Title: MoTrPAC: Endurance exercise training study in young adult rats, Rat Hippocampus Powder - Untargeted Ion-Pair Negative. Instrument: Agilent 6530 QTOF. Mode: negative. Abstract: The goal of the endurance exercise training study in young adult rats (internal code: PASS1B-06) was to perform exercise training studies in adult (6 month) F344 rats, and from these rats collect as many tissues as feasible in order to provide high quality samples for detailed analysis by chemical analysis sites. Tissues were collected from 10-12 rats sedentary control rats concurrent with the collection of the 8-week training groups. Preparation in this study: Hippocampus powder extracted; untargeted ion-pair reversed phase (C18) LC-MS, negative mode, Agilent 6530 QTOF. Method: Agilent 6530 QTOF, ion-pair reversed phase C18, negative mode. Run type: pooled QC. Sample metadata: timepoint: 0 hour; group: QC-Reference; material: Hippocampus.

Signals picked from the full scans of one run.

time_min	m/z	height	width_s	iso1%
16.18	563.505	2.2e5	8	40
16.18	585.487	1.8e5	8	38
16.18	363.252	4.8e4	10	22
16.18	667.490	3.9e4	8	46
16.18	331.265	1.7e4	7	28
16.18	670.464	1.7e4	10	43
16.18	635.503	1.5e4	7	52
16.18	445.255	1.3e4	13	25
16.18	971.728	1.1e4	6	60
16.18	752.468	8.5e3	8	55
16.18	717.506	4.4e3	6	44
16.18	939.738	4.1e3	6	69
16.18	755.443	3.5e3	9	51
16.18	1108.849	2.9e3	7	82
16.18	429.210	2.7e3	6	-
16.18	413.268	2.6e3	8	27
16.20	366.227	5.0e4	13	23
16.20	889.724	2.8e4	7	57
16.20	448.230	1.4e4	14	25
16.20	749.493	9.3e3	7	44
16.20	451.204	6.5e3	15	27
16.20	530.232	6.4e3	15	-
16.20	527.258	4.8e3	12	25
16.20	463.160	4.5e3	9	28
16.20	1053.730	3.3e3	7	62
16.20	837.446	3.3e3	9	53
16.20	974.706	3.2e3	7	46
16.20	618.185	2.9e3	12	-
16.20	867.730	2.6e3	6	61
16.21	834.471	3.2e3	8	48
16.23	611.543	2.9e3	16	-
16.25	533.208	4.0e3	16	25
16.28	464.315	8.1e3	10	29
16.31	551.505	2.8e3	6	40
16.33	269.249	4.4e3	6	-
16.33	573.486	2.5e3	8	44
16.38	996.742	6.4e3	53	14
16.38	741.809	5.5e3	43	-
16.40	445.369	3.5e3	8	-
16.40	446.372	2.7e3	4	-
16.41	611.504	9.4e3	5	-
16.41	589.520	4.6e3	6	40
16.41	599.368	2.7e3	14	47
16.43	307.265	2.3e4	6	25
16.43	392.242	7.0e3	7	26
16.43	389.268	5.8e3	7	21
16.43	1166.696	5.6e3	55	-
16.43	826.787	5.2e3	55	-
16.45	470.262	6.1e3	8	40
16.50	269.249	6.9e3	6	-
16.50	1081.719	6.2e3	48	11
16.51	354.227	3.1e3	7	-
16.53	351.252	2.9e3	8	-
16.55	915.599	1.2e4	8	71
16.56	978.594	2.0e4	8	60
16.63	822.600	3.8e3	17	-
16.63	295.265	2.8e3	8	-
16.71	736.524	2.7e3	26	-
16.73	417.323	3.8e3	7	25
16.76	614.354	2.5e4	8	33
16.76	551.359	2.2e4	8	36
16.76	721.314	5.4e3	7	33
16.76	806.291	3.6e3	8	50
16.76	976.247	2.6e3	7	36
16.78	636.336	1.0e4	6	28
16.78	633.362	3.0e3	8	31
16.80	891.269	3.2e3	8	36
16.83	729.648	3.2e3	10	-
16.83	365.267	2.8e3	7	29
16.86	577.374	5.5e3	8	36
16.86	640.371	5.3e3	7	51
16.91	729.638	3.9e3	13	-
17.00	649.526	4.5e3	8	-
17.01	589.518	7.0e4	8	37
17.01	365.268	3.9e4	9	24
17.01	671.521	1.5e4	7	57
17.01	983.817	6.3e3	9	57
17.01	453.220	6.2e3	9	-
17.01	532.248	5.4e3	9	31
17.01	614.252	2.8e3	10	34
17.01	753.525	2.8e3	8	40
17.01	617.227	2.5e3	9	-
17.03	283.265	2.7e5	8	20
17.03	567.536	7.2e4	6	41
17.03	368.242	4.1e4	9	23
17.03	450.245	1.6e4	9	23
17.03	674.496	1.0e4	8	51
17.03	895.771	7.1e3	6	56
17.03	1029.875	4.4e3	9	76
17.03	613.560	4.1e3	9	51
17.03	756.499	4.1e3	7	47
17.05	951.897	2.7e4	11	80
17.05	447.271	1.3e4	10	23
17.05	529.275	5.0e3	9	24
17.05	1011.857	4.7e3	16	81
17.05	535.223	3.8e3	9	26
17.05	425.276	3.5e3	10	46
17.05	650.529	3.4e3	7	33
17.05	428.251	2.6e3	10	-
17.11	615.535	2.0e4	7	35
